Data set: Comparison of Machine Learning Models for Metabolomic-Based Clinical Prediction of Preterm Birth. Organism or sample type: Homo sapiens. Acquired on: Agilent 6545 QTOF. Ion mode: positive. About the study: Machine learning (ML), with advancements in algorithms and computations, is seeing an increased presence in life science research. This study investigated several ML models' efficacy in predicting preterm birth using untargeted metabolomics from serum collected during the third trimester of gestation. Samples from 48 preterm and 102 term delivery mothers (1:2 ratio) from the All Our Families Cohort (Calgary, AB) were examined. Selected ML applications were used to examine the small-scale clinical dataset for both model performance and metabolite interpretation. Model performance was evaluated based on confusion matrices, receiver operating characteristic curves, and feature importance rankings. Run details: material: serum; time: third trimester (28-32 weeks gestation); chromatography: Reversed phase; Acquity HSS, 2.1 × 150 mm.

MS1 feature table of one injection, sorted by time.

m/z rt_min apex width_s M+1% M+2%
400.722 10.02 5.5e2 3 63 -
495.292 10.03 2.2e3 3 29 -
488.334 10.03 2.1e3 10 33 -
476.274 10.03 2.1e3 4 24 -
605.407 10.03 1.1e3 13 - -
261.182 10.03 8.9e2 9 - -
630.400 10.03 5.9e2 15 - -
246.624 10.04 9.3e2 4 - -
517.336 10.04 7.0e2 6 - -
327.192 10.05 2.6e3 5 24 -
491.313 10.05 1.3e3 10 - -
70.991 10.06 9.0e2 106 - -
443.183 10.06 6.0e2 9 - -
505.311 10.06 7.8e2 6 - -
607.384 10.07 3.1e3 12 68 -
429.143 10.07 6.0e2 4 - -
91.504 10.07 2.3e3 159 - -
465.820 10.08 3.6e3 13 49 -
202.591 10.08 7.1e2 3 - -
674.503 10.08 1.7e3 11 34 -
339.192 10.08 9.8e2 4 - -
608.386 10.08 8.0e2 10 - -
329.207 10.08 7.8e2 5 - -
680.462 10.09 2.1e3 10 22 -
604.906 10.09 1.9e3 12 26 -
463.342 10.09 7.2e2 8 - -
457.306 10.09 9.1e2 12 - -
469.300 10.09 9.0e2 14 - -
567.312 10.09 6.2e2 3 - -
618.246 10.11 6.3e2 7 - -
297.146 10.11 2.4e3 6 - -
603.298 10.11 1.3e3 6 - -
580.290 10.11 1.3e3 8 - -
462.305 10.11 7.8e2 6 - -
962.591 10.12 1.8e3 3 48 -
522.796 10.12 9.1e2 4 79 -
276.634 10.12 6.1e2 7 - -
586.308 10.12 2.3e3 5 29 -
524.299 10.12 1.2e3 5 54 -
295.644 10.12 1.1e3 7 33 -
534.293 10.12 1.0e3 5 43 -
765.987 10.13 1.9e3 3 78 -
298.145 10.13 1.0e3 6 27 -
762.978 10.13 7.9e2 4 79 -
595.256 10.13 7.6e2 7 - -
526.303 10.13 7.2e2 4 46 -
913.605 10.13 1.3e3 9 - -
296.146 10.13 1.0e3 7 - -
297.647 10.13 7.2e2 7 - -
525.298 10.13 6.8e2 5 53 -
576.279 10.14 1.1e3 6 - -
499.347 10.14 7.4e2 5 - -
790.993 10.14 5.4e2 3 74 -
540.822 10.14 6.5e2 4 - -
445.312 10.15 1.2e3 8 - -
490.635 10.16 5.9e2 15 - -
267.172 10.16 3.6e3 4 16 -
292.654 10.16 1.7e3 7 37 -
98.984 10.16 1.3e3 4 - -
869.579 10.17 1.8e3 11 - -
312.229 10.17 7.1e2 4 - -
582.893 10.18 2.2e3 12 - -
585.371 10.18 3.7e3 13 56 -
140.068 10.18 1.8e3 9 - -
870.581 10.19 7.4e2 12 - -
583.394 10.19 1.4e3 14 - -
435.293 10.19 8.6e2 11 - -
446.786 10.20 3.0e3 12 - -
630.477 10.20 1.3e3 10 - -
369.098 10.21 1.6e3 3 - -
702.443 10.21 7.4e2 13 38 -
364.142 10.21 6.1e2 3 - -
864.623 10.21 5.9e2 10 - -
443.807 10.22 3.3e3 11 47 -
371.096 10.22 8.2e2 4 - -
392.174 10.22 6.5e2 4 - -
394.172 10.22 5.3e2 3 - -
663.428 10.22 5.3e2 8 - -
636.436 10.22 1.6e3 10 - -
574.379 10.22 6.3e2 11 - -
476.294 10.22 5.6e2 13 - -
561.883 10.22 5.4e2 15 - -
699.966 10.23 5.5e2 13 - -
343.223 10.23 2.8e3 4 24 -
552.365 10.23 7.7e2 13 - -
321.240 10.23 6.7e2 9 - -
474.306 10.23 5.4e2 15 - -
561.381 10.24 1.7e3 13 - -
280.654 10.24 1.4e3 5 32 -
702.945 10.24 5.4e2 12 - -
558.402 10.24 5.3e2 12 55 -
563.859 10.25 3.0e3 11 37 -
319.224 10.25 2.4e3 6 20 -
544.336 10.25 2.0e3 6 30 -
475.959 10.25 7.4e2 10 - -
345.166 10.27 2.3e3 4 17 -
560.880 10.28 3.0e3 12 - -
680.431 10.28 1.1e3 13 34 -
677.953 10.28 7.5e2 14 70 -
287.197 10.29 8.4e2 4 - -
